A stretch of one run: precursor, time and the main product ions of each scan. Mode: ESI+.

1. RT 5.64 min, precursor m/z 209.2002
#Peak m/z	Relative intensity
109.0841	4
113.0517	3
123.0260	32
135.1329	13
137.1184	4
149.0110	37
151.1318	10
153.1179	6
163.1533	9
167.1359	7
168.0526	5
173.1917	8
181.2122	5
191.1039	100

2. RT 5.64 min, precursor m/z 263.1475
#Peak m/z	Relative intensity
104.9921	32
137.0952	32
149.0592	100
183.0805	38
205.1202	30
245.1172	37
245.1524	50

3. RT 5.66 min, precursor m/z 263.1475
#Peak m/z	Relative intensity
73.0811	13
149.0591	17
151.1148	6
165.1246	6
173.0097	6
189.1196	7
191.0901	8
203.1102	12
205.1097	12
217.1730	10
221.1323	6
227.1251	8
235.1320	15
245.1551	100

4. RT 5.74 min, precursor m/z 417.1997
#Peak m/z	Relative intensity
179.0237	7
297.2544	6
299.3568	7
329.2098	9
332.1631	9
341.1180	13
343.1519	10
354.2361	7
359.1352	9
373.2202	13
381.1645	100
399.2526	40
400.3409	15
417.2047	19

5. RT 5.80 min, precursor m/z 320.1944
#Peak m/z	Relative intensity
115.0570	8
224.1830	11
236.2126	7
237.1878	50
246.1130	42
260.2537	9
261.1896	10
263.1480	8
264.1703	32
275.2472	11
279.1028	10
301.3562	12
302.2258	100
303.2089	62

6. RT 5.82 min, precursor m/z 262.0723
#Peak m/z	Relative intensity
140.1566	16
149.1065	14
189.1456	16
190.1024	13
201.2100	13
202.0775	10
203.2185	20
216.2073	16
218.1676	12
233.2852	50
234.1633	30
243.1949	85
244.1615	100
245.1443	63

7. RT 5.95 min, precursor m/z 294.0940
#Peak m/z	Relative intensity
233.0700	2
249.1016	3
261.0652	15
262.0725	100
263.0762	52
278.0676	13
279.0711	7
294.0945	26

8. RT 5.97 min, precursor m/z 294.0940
#Peak m/z	Relative intensity
170.0335	14
196.1649	4
210.1975	9
224.2250	4
241.2540	5
258.2682	5
259.2234	16
261.0713	6
262.0423	51
263.0716	31
275.2748	6
276.2197	67
277.2276	100
294.0933	5

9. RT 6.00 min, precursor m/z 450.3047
#Peak m/z	Relative intensity
292.2033	8
311.2316	5
353.0986	5
360.0982	5
365.0688	8
369.2551	5
374.2670	6
390.3069	9
391.3521	12
392.2997	100
394.1590	14
415.2357	7
432.3204	23
433.2916	17

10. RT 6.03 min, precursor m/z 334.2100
#Peak m/z	Relative intensity
167.1355	2
250.1869	14
251.0982	29
260.2263	9
275.0709	4
292.1819	11
293.3457	5
316.2136	100
317.1306	5

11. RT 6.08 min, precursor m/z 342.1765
#Peak m/z	Relative intensity
91.0725	72
92.0857	35
109.0120	18
220.1402	31
235.2010	21
268.2754	26
283.1983	24
298.0266	18
304.3015	15
306.3033	24
307.2391	21
310.1997	18
324.2804	100
325.1835	73

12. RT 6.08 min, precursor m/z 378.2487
#Peak m/z	Relative intensity
210.1191	3
277.1534	3
292.2010	46
304.2016	2
332.2318	5
360.2273	100

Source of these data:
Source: Homo sapiens
Instrument: LTQ Orbitrap Velos
Sample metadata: time: 24 hours; material: Calu-3 2B4 cells; method: lipidomics, positive mode; treatment: mock infection
Study: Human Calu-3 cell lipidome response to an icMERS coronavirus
